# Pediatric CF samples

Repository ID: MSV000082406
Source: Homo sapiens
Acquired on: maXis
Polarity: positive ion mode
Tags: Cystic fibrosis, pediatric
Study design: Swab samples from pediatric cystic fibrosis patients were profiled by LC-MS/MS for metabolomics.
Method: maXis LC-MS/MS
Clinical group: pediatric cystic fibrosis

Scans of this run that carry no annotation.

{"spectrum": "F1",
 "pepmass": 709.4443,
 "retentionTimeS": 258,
 "ions": [[81.032, 3], [89.084, 4], [107.041, 5], [133.080, 7], [144.075, 4], [163.056, 4], [167.105, 4], [171.125, 4], [177.107, 6], [225.104, 3], [295.163, 5], [337.099, 12], [353.213, 4], [365.134, 100], [365.198, 6], [366.134, 19], [367.135, 5], [367.208, 4], [368.137, 4], [368.215, 4], [393.187, 4], [393.220, 4], [395.149, 4], [395.199, 4], [399.098, 7], [405.184, 4], [415.260, 4], [541.279, 5]]}

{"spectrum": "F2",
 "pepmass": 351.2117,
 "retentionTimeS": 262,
 "ions": [[105.064, 5], [106.060, 2], [109.060, 2], [122.054, 1], [131.081, 2], [139.074, 1], [149.007, 1], [151.097, 2], [153.090, 1], [155.052, 2], [180.097, 2], [183.114, 2], [193.054, 2], [196.070, 2], [196.122, 1], [201.134, 1], [215.036, 1], [215.117, 1], [219.027, 1], [229.141, 1], [257.123, 3], [275.075, 2], [309.138, 1], [333.203, 13], [334.206, 4], [349.162, 1], [349.203, 4], [351.212, 100]]}

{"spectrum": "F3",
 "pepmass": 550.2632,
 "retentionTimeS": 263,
 "ions": [[135.075, 9], [161.058, 12], [183.113, 16], [185.089, 10], [199.107, 8], [201.086, 9], [205.046, 12], [212.111, 8], [213.091, 14], [225.100, 8], [225.120, 7], [233.075, 29], [241.076, 10], [243.091, 7], [245.148, 8], [261.127, 14], [263.145, 10], [267.102, 9], [279.134, 11], [293.153, 7], [337.102, 100], [338.104, 50], [339.109, 7], [341.208, 7], [365.132, 16], [367.190, 9], [469.218, 8], [516.235, 8]]}

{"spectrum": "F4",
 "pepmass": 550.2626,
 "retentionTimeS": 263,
 "ions": [[95.046, 6], [107.083, 6], [133.080, 9], [145.062, 6], [147.075, 8], [151.070, 8], [161.055, 8], [171.115, 7], [183.114, 6], [213.089, 6], [215.101, 7], [231.099, 6], [233.094, 8], [241.083, 10], [263.103, 6], [291.128, 7], [299.168, 7], [301.097, 6], [313.157, 6], [321.185, 8], [335.175, 7], [337.103, 100], [338.103, 44], [339.108, 7], [351.155, 10], [391.202, 7], [409.207, 6], [437.192, 7]]}

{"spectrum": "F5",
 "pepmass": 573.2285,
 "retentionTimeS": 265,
 "ions": [[87.044, 5], [97.058, 6], [133.100, 6], [149.055, 6], [149.086, 4], [151.109, 4], [183.045, 4], [183.152, 4], [189.095, 3], [193.081, 4], [219.135, 3], [233.076, 8], [236.092, 4], [239.155, 4], [253.083, 8], [261.104, 21], [263.128, 3], [270.162, 4], [337.103, 53], [338.108, 7], [365.132, 100], [365.190, 8], [366.139, 20], [369.070, 4], [385.191, 6], [440.177, 4], [483.137, 3], [527.139, 5]]}

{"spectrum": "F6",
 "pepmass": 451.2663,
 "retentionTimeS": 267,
 "ions": [[97.062, 8], [124.089, 8], [159.060, 10], [179.064, 10], [193.110, 8], [197.072, 14], [223.088, 10], [223.128, 10], [225.097, 14], [230.073, 10], [245.129, 12], [245.154, 10], [265.137, 12], [279.101, 9], [285.059, 8], [286.096, 9], [289.060, 9], [298.132, 11], [303.102, 10], [325.132, 9], [335.189, 21], [359.176, 10], [391.197, 10], [393.224, 12], [410.196, 9], [431.230, 9], [449.245, 23], [451.261, 100]]}

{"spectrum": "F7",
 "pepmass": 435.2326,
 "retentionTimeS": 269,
 "ions": [[101.044, 9], [101.060, 8], [117.066, 9], [120.054, 8], [131.079, 11], [138.087, 9], [165.043, 10], [177.053, 9], [178.068, 8], [184.970, 8], [188.068, 9], [188.981, 8], [195.094, 8], [197.040, 8], [202.105, 12], [208.062, 8], [285.167, 7], [288.055, 7], [313.097, 8], [317.182, 10], [319.060, 8], [381.147, 7], [417.183, 7], [418.222, 9], [419.243, 9], [433.216, 21], [433.247, 16], [435.232, 100]]}

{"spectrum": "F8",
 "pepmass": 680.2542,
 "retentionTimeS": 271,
 "ions": [[335.182, 4], [337.101, 49], [338.106, 10], [365.134, 100], [366.138, 21], [367.139, 2], [367.208, 2]]}

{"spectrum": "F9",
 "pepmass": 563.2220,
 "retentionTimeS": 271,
 "ions": [[249.106, 10], [249.148, 2], [251.162, 3], [293.168, 2], [301.092, 2], [321.123, 2], [335.181, 14], [336.180, 4], [337.103, 100], [338.107, 18], [339.113, 4], [353.123, 2]]}

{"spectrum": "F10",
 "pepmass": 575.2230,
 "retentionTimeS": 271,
 "ions": [[121.019, 3], [121.061, 4], [149.056, 4], [163.071, 3], [188.071, 4], [198.080, 3], [208.140, 3], [227.156, 3], [228.164, 3], [233.071, 7], [249.114, 3], [259.094, 3], [261.111, 17], [311.182, 3], [337.103, 30], [338.101, 9], [341.279, 3], [349.159, 10], [349.198, 15], [351.169, 3], [351.213, 3], [365.133, 100], [366.134, 24], [367.143, 3], [377.187, 3], [383.665, 6], [384.666, 3], [401.179, 3]]}

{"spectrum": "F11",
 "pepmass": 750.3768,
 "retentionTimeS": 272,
 "ions": [[105.065, 4], [127.108, 4], [136.118, 4], [143.062, 3], [151.070, 5], [167.109, 3], [177.087, 5], [179.103, 5], [203.111, 6], [203.148, 4], [209.096, 4], [227.138, 5], [227.160, 4], [248.142, 4], [255.135, 4], [289.177, 6], [325.198, 3], [331.145, 4], [332.148, 4], [337.102, 8], [349.251, 3], [351.185, 4], [359.181, 4], [365.138, 6], [433.177, 4], [435.234, 8], [699.418, 5], [750.381, 100]]}

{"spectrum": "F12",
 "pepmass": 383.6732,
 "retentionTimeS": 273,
 "ions": [[137.091, 14], [147.059, 12], [167.070, 17], [177.129, 13], [183.111, 15], [205.126, 33], [221.107, 11], [229.074, 39], [243.115, 11], [245.078, 13], [245.119, 19], [247.083, 100], [249.125, 12], [251.066, 14], [265.093, 62], [295.205, 25], [303.045, 14], [311.199, 15], [314.220, 19], [315.239, 48], [323.200, 13], [335.137, 12], [341.210, 27], [347.672, 11], [367.196, 16], [374.667, 28], [381.188, 22], [383.675, 61]]}

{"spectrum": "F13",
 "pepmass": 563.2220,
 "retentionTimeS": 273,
 "ions": [[105.064, 6], [119.086, 5], [149.094, 5], [175.083, 5], [179.066, 8], [183.026, 5], [193.080, 5], [195.100, 5], [207.132, 8], [217.078, 19], [218.084, 8], [249.106, 25], [261.141, 5], [335.178, 9], [336.122, 6], [337.102, 100], [338.105, 24], [352.180, 5], [365.135, 6], [365.187, 6], [377.225, 5], [382.666, 5], [383.671, 5], [384.174, 5], [389.190, 7], [390.183, 5], [407.181, 5], [561.331, 6]]}

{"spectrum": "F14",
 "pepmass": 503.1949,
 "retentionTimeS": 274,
 "ions": [[91.047, 5], [127.033, 6], [145.047, 7], [179.100, 7], [189.129, 7], [191.045, 10], [200.037, 5], [201.081, 5], [233.076, 7], [261.026, 8], [263.060, 20], [272.066, 7], [279.037, 7], [291.164, 8], [303.037, 6], [341.145, 7], [350.150, 6], [353.086, 6], [363.060, 9], [381.067, 7], [399.171, 23], [408.678, 5], [422.169, 100], [422.670, 50], [423.171, 18], [431.169, 6], [501.223, 7], [503.202, 24]]}

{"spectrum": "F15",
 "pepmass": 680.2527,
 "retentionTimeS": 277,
 "ions": [[335.180, 3], [337.102, 47], [338.106, 9], [365.133, 100], [366.135, 23], [367.138, 5]]}

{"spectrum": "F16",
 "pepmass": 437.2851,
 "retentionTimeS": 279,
 "ions": [[99.080, 9], [125.059, 12], [133.080, 11], [137.061, 8], [158.158, 11], [173.091, 9], [181.028, 9], [181.051, 8], [183.066, 12], [191.110, 9], [193.092, 20], [217.051, 10], [232.124, 14], [233.073, 11], [256.029, 9], [261.103, 9], [267.197, 9], [321.154, 13], [331.215, 11], [357.052, 8], [359.178, 11], [379.227, 10], [380.117, 9], [417.261, 12], [419.278, 33], [435.237, 63], [435.270, 97], [437.284, 100]]}

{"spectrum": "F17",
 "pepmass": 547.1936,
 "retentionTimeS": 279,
 "ions": [[125.090, 3], [127.110, 2], [174.074, 2], [223.074, 2], [233.074, 15], [246.127, 2], [307.178, 2], [317.167, 3], [335.183, 4], [337.102, 100], [338.107, 20], [350.145, 2]]}

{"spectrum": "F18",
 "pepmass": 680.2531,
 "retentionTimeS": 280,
 "ions": [[337.103, 47], [337.144, 2], [338.107, 9], [365.134, 100], [365.191, 2], [366.139, 18]]}

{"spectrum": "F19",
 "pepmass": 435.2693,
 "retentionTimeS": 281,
 "ions": [[95.079, 6], [105.029, 6], [105.065, 9], [107.084, 9], [149.064, 10], [157.087, 9], [173.111, 7], [193.109, 6], [195.132, 6], [213.119, 7], [215.021, 8], [215.125, 6], [227.070, 7], [232.135, 6], [235.093, 6], [258.104, 7], [261.110, 7], [267.105, 6], [269.087, 7], [277.136, 7], [293.166, 6], [295.085, 6], [321.164, 14], [326.115, 6], [400.330, 6], [417.227, 9], [433.223, 19], [435.269, 100]]}

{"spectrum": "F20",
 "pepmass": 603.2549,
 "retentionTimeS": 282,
 "ions": [[261.107, 20], [262.110, 5], [289.134, 2], [337.097, 2], [363.208, 2], [365.135, 100], [366.138, 31], [367.136, 4]]}

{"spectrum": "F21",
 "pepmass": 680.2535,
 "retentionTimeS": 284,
 "ions": [[133.081, 3], [337.102, 44], [338.106, 10], [365.133, 100], [366.138, 25], [367.138, 2], [367.210, 2]]}

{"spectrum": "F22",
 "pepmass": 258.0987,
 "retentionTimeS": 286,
 "ions": [[105.029, 100], [106.032, 7], [160.988, 3], [163.072, 26], [164.075, 10], [179.000, 5], [197.010, 6], [215.020, 16], [233.029, 3]]}

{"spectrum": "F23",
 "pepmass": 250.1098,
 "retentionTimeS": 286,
 "ions": [[103.043, 12], [105.029, 100], [113.001, 10], [118.040, 8], [132.087, 10], [134.042, 26], [135.049, 14], [147.085, 9], [149.101, 11], [152.001, 11], [157.015, 12], [157.067, 9], [163.015, 12], [163.075, 8], [164.025, 13], [165.012, 9], [181.030, 48], [182.042, 19], [184.037, 9], [186.083, 10], [197.005, 10], [199.041, 94], [200.042, 41], [203.048, 9], [204.056, 10], [221.064, 35], [239.074, 100], [241.070, 21]]}

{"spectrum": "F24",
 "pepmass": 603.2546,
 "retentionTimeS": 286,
 "ions": [[89.054, 3], [133.080, 3], [261.107, 24], [262.111, 5], [365.133, 100], [366.138, 23]]}

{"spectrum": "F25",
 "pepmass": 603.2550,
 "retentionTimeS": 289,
 "ions": [[243.097, 3], [261.107, 22], [365.133, 100], [366.135, 18]]}

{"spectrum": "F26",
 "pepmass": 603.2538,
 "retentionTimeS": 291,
 "ions": [[89.057, 3], [133.084, 6], [177.109, 5], [243.096, 3], [261.108, 28], [262.115, 3], [365.134, 100], [365.226, 2], [366.137, 32], [367.140, 4], [367.205, 3]]}

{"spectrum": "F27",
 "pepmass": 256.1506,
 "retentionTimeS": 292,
 "ions": [[105.029, 100], [106.033, 10], [123.040, 3], [160.985, 6], [163.071, 10], [165.992, 3], [178.996, 7], [184.001, 2], [197.009, 7], [202.007, 5], [215.018, 10]]}

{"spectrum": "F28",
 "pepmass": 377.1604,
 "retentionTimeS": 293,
 "ions": [[105.029, 22], [107.082, 7], [134.057, 9], [136.062, 20], [149.057, 10], [163.072, 10], [179.000, 18], [191.040, 6], [197.010, 35], [197.080, 60], [206.086, 8], [209.065, 15], [210.067, 7], [215.019, 67], [216.024, 11], [219.025, 8], [233.027, 11], [255.050, 6], [258.098, 100], [259.096, 9], [261.104, 8], [277.072, 31], [295.082, 83], [296.082, 6], [307.146, 8], [313.095, 53], [319.041, 7], [375.168, 9]]}

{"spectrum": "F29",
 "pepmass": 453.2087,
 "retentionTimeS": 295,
 "ions": [[79.049, 8], [95.082, 9], [101.055, 9], [110.065, 13], [125.091, 8], [128.057, 8], [141.064, 8], [157.098, 8], [158.074, 9], [179.035, 9], [192.146, 11], [199.102, 9], [209.079, 22], [215.019, 9], [215.174, 9], [235.098, 8], [239.126, 9], [261.105, 17], [262.108, 10], [283.075, 8], [303.098, 8], [303.181, 8], [315.192, 8], [353.214, 10], [369.187, 10], [433.259, 13], [451.260, 18], [453.207, 100]]}

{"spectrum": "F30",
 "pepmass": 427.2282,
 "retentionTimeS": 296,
 "ions": [[93.064, 7], [100.039, 5], [105.028, 6], [123.112, 6], [125.090, 6], [171.097, 7], [178.119, 5], [191.134, 6], [205.119, 9], [211.090, 21], [215.027, 7], [217.136, 10], [225.125, 5], [227.132, 5], [239.125, 8], [247.095, 21], [267.112, 6], [269.103, 9], [299.208, 5], [333.171, 8], [334.174, 6], [351.185, 8], [369.194, 15], [387.199, 23], [388.204, 8], [395.062, 5], [407.196, 6], [427.227, 100]]}

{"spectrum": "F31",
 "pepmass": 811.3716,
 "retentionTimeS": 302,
 "ions": [[117.065, 6], [130.054, 5], [131.084, 7], [133.079, 5], [143.069, 5], [147.062, 7], [177.108, 5], [193.125, 4], [209.127, 4], [261.109, 6], [265.133, 6], [266.161, 4], [309.113, 8], [315.193, 5], [337.110, 4], [426.735, 4], [437.262, 6], [438.187, 4], [457.287, 4], [465.291, 5], [481.263, 5], [487.257, 4], [517.294, 5], [573.069, 4], [643.719, 4], [660.993, 5], [735.354, 4], [811.375, 100]]}

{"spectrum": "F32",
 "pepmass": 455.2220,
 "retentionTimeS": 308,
 "ions": [[81.063, 5], [125.091, 16], [153.076, 5], [167.104, 4], [179.099, 5], [189.110, 15], [190.112, 4], [193.068, 7], [211.089, 34], [212.095, 5], [223.075, 5], [227.125, 8], [229.090, 38], [230.088, 6], [231.084, 6], [245.137, 12], [247.103, 48], [247.136, 4], [248.101, 11], [249.097, 4], [255.102, 22], [263.073, 8], [267.116, 43], [268.119, 5], [285.117, 27], [286.115, 9], [287.112, 4], [455.220, 100]]}

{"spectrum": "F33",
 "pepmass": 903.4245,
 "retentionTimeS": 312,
 "ions": [[127.070, 8], [146.104, 5], [195.097, 9], [287.160, 6], [289.173, 5], [307.179, 6], [311.206, 5], [321.170, 5], [333.155, 8], [337.108, 9], [343.188, 6], [351.212, 8], [359.236, 5], [363.175, 5], [367.216, 8], [369.235, 6], [377.225, 9], [381.297, 5], [455.217, 27], [456.223, 12], [471.186, 100], [472.194, 23], [473.205, 7], [519.332, 5], [539.151, 5], [603.372, 7], [784.981, 6], [899.428, 5]]}

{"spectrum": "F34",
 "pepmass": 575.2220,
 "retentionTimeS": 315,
 "ions": [[95.044, 5], [142.934, 4], [143.079, 2], [157.097, 4], [159.114, 5], [173.099, 3], [183.113, 4], [201.124, 11], [211.086, 3], [233.073, 3], [243.098, 2], [255.161, 3], [261.107, 52], [261.145, 3], [262.113, 8], [285.092, 2], [335.179, 6], [337.102, 100], [338.104, 20], [339.105, 4], [347.182, 2], [365.132, 48], [366.138, 15], [435.233, 3], [445.738, 2], [504.318, 3], [505.319, 3], [573.302, 3]]}

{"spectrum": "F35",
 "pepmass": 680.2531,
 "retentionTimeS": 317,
 "ions": [[243.129, 2], [337.103, 50], [338.106, 8], [351.211, 5], [365.134, 100], [366.137, 27], [367.140, 3]]}

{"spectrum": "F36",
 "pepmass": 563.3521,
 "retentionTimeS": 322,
 "ions": [[95.042, 10], [107.083, 9], [109.095, 10], [115.043, 11], [125.055, 15], [165.050, 11], [169.102, 10], [175.069, 10], [217.162, 10], [221.146, 10], [225.108, 15], [228.112, 11], [251.127, 12], [261.115, 12], [275.122, 13], [279.054, 11], [305.179, 9], [337.106, 62], [353.226, 18], [356.109, 10], [363.205, 11], [367.171, 9], [431.256, 10], [447.274, 21], [521.364, 10], [561.343, 62], [561.407, 15], [563.350, 100]]}

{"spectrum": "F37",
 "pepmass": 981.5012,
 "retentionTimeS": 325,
 "ions": [[95.046, 2], [123.075, 2], [141.088, 2], [145.088, 2], [147.116, 2], [177.086, 2], [187.141, 2], [419.246, 2], [454.277, 2], [481.298, 1], [499.232, 3], [539.091, 2], [542.144, 1], [557.107, 2], [582.654, 2], [591.093, 2], [622.187, 1], [659.257, 2], [661.773, 2], [669.287, 2], [737.766, 1], [749.301, 2], [750.322, 1], [750.817, 2], [816.946, 2], [978.490, 2], [979.508, 3], [981.500, 100]]}

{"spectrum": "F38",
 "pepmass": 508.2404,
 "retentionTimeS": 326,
 "ions": [[95.079, 43], [107.083, 36], [133.080, 32], [149.052, 31], [149.098, 29], [177.089, 28], [206.191, 31], [225.069, 28], [238.160, 28], [245.149, 37], [247.168, 34], [261.113, 31], [267.151, 38], [279.051, 60], [309.211, 34], [337.097, 30], [355.262, 100], [371.261, 37], [380.223, 35], [395.487, 29], [407.111, 56], [431.263, 37], [463.252, 28], [465.247, 66], [505.304, 72], [505.367, 35], [506.275, 53], [506.333, 74]]}

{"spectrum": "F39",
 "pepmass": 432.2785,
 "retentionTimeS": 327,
 "ions": [[121.095, 3], [133.097, 6], [135.078, 4], [147.111, 3], [159.114, 6], [171.100, 3], [173.112, 4], [189.106, 5], [199.146, 5], [202.099, 3], [217.038, 4], [227.121, 7], [229.074, 3], [245.074, 3], [245.148, 3], [335.183, 3], [355.255, 7], [356.262, 6], [357.268, 5], [377.231, 9], [393.215, 3], [395.234, 5], [413.271, 3], [414.261, 4], [415.256, 3], [429.258, 7], [430.266, 9], [432.278, 100]]}

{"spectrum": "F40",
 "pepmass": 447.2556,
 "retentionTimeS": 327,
 "ions": [[121.098, 5], [122.027, 6], [126.102, 5], [147.039, 5], [147.115, 5], [149.019, 5], [149.057, 13], [181.101, 8], [185.138, 6], [189.112, 7], [195.105, 4], [227.122, 11], [247.165, 5], [259.150, 5], [301.086, 5], [306.152, 4], [355.259, 10], [356.262, 7], [377.231, 24], [395.240, 20], [396.258, 9], [411.228, 6], [413.254, 7], [414.252, 7], [429.244, 7], [431.273, 100], [432.267, 12], [437.272, 5]]}

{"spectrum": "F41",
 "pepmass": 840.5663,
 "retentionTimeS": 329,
 "ions": [[139.069, 2], [227.127, 3], [355.258, 7], [356.264, 4], [373.266, 6], [374.283, 6], [375.277, 3], [395.234, 2], [397.216, 2], [399.233, 3], [427.320, 3], [429.261, 9], [431.275, 100], [432.278, 22], [433.208, 4], [433.276, 3], [449.285, 14], [450.286, 4], [529.338, 3], [840.558, 8]]}

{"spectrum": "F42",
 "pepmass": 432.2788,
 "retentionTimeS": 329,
 "ions": [[97.095, 10], [107.080, 9], [121.099, 17], [125.087, 10], [130.088, 12], [131.082, 10], [138.997, 10], [145.049, 11], [149.055, 15], [167.063, 9], [179.144, 10], [183.106, 10], [189.108, 23], [211.054, 9], [227.125, 43], [228.129, 21], [229.137, 17], [233.071, 10], [245.136, 12], [247.161, 13], [249.166, 16], [314.137, 9], [333.186, 11], [356.264, 12], [389.228, 10], [399.227, 12], [430.256, 17], [432.278, 100]]}

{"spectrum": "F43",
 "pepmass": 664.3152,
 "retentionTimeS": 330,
 "ions": [[147.080, 2], [149.054, 4], [165.051, 5], [169.096, 3], [185.128, 5], [227.141, 20], [287.161, 7], [335.211, 2], [337.101, 40], [337.236, 2], [338.103, 6], [347.184, 3], [349.200, 2], [351.204, 2], [353.097, 100], [354.102, 7], [355.260, 3], [609.254, 3]]}

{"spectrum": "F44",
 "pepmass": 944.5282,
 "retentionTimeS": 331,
 "ions": [[141.015, 19], [147.060, 20], [155.085, 6], [159.022, 6], [163.055, 9], [195.172, 8], [203.175, 11], [205.154, 7], [215.173, 6], [217.193, 13], [219.177, 8], [247.196, 5], [255.085, 7], [305.071, 6], [315.271, 9], [339.090, 7], [353.098, 5], [393.229, 6], [423.359, 94], [424.365, 24], [425.369, 5], [441.370, 100], [442.333, 5], [442.379, 33], [443.384, 5], [599.398, 17], [600.397, 14], [635.416, 6]]}

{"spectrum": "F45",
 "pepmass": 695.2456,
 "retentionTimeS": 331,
 "ions": [[131.082, 3], [199.152, 3], [309.209, 2], [335.204, 2], [337.107, 11], [349.189, 3], [353.096, 91], [353.242, 2], [354.103, 20], [355.214, 2], [355.261, 2], [356.269, 3], [363.166, 2], [365.134, 100], [365.196, 4], [366.138, 19], [367.106, 2], [367.209, 4], [379.201, 2], [379.243, 2], [382.091, 2], [391.129, 2], [439.954, 2], [590.285, 2], [668.856, 2]]}

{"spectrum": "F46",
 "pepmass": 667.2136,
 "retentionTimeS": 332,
 "ions": [[170.102, 2], [185.128, 4], [199.143, 2], [209.132, 3], [227.142, 9], [245.148, 2], [287.160, 4], [335.180, 2], [337.103, 62], [338.108, 10], [351.179, 3], [353.098, 100], [354.101, 20], [355.100, 2], [365.129, 5], [489.212, 6], [549.232, 9], [550.232, 3], [609.252, 19], [610.257, 3]]}

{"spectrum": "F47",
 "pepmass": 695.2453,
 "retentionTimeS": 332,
 "ions": [[81.063, 5], [82.070, 6], [133.061, 4], [153.091, 4], [177.108, 7], [180.071, 4], [221.187, 4], [238.731, 6], [261.142, 7], [271.150, 4], [273.112, 4], [274.278, 4], [310.152, 4], [334.050, 4], [335.180, 4], [337.104, 25], [338.113, 4], [349.206, 6], [353.100, 100], [354.101, 19], [356.192, 4], [365.134, 90], [366.135, 21], [379.208, 7], [381.124, 15], [382.145, 6], [473.323, 4], [488.968, 4]]}

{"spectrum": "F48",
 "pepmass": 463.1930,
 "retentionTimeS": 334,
 "ions": [[99.078, 3], [109.097, 3], [115.036, 4], [123.111, 3], [136.053, 3], [138.096, 3], [149.063, 3], [164.923, 3], [165.125, 3], [167.039, 3], [184.077, 3], [224.086, 3], [227.122, 3], [233.073, 7], [253.193, 3], [261.145, 3], [278.112, 4], [300.153, 3], [323.123, 3], [339.231, 3], [345.178, 3], [347.107, 21], [348.117, 3], [349.110, 3], [355.220, 3], [460.321, 4], [461.291, 7], [463.191, 100]]}

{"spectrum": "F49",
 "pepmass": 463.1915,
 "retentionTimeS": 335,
 "ions": [[95.084, 3], [109.111, 5], [145.101, 3], [149.052, 3], [149.097, 3], [150.056, 4], [159.122, 3], [182.059, 3], [209.132, 4], [225.041, 3], [227.130, 4], [233.074, 8], [245.067, 5], [255.109, 3], [264.273, 3], [298.150, 3], [301.115, 3], [311.095, 3], [313.055, 3], [341.153, 4], [347.105, 33], [348.110, 6], [394.204, 4], [429.219, 3], [446.331, 4], [460.300, 4], [461.292, 12], [463.189, 100]]}

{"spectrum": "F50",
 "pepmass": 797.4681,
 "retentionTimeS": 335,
 "ions": [[131.079, 7], [141.014, 32], [159.026, 8], [161.130, 10], [163.057, 12], [177.160, 14], [189.161, 10], [195.171, 10], [203.181, 9], [207.172, 7], [215.175, 9], [217.193, 12], [219.174, 8], [221.186, 13], [233.187, 18], [245.182, 8], [247.204, 18], [261.221, 7], [297.254, 8], [315.264, 8], [329.286, 10], [405.346, 9], [423.360, 100], [424.367, 27], [425.377, 7], [441.369, 94], [442.375, 27], [599.393, 16]]}

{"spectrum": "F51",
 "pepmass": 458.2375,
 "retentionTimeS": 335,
 "ions": [[105.028, 24], [107.079, 14], [109.097, 30], [111.055, 10], [121.027, 9], [127.073, 29], [133.098, 21], [149.057, 100], [159.065, 9], [162.108, 12], [163.067, 11], [182.156, 10], [191.170, 10], [198.096, 10], [209.113, 11], [213.106, 10], [215.101, 11], [225.166, 11], [227.127, 25], [245.136, 13], [253.148, 16], [300.831, 12], [303.144, 9], [336.039, 10], [371.071, 11], [381.050, 11], [441.263, 11], [456.246, 10]]}
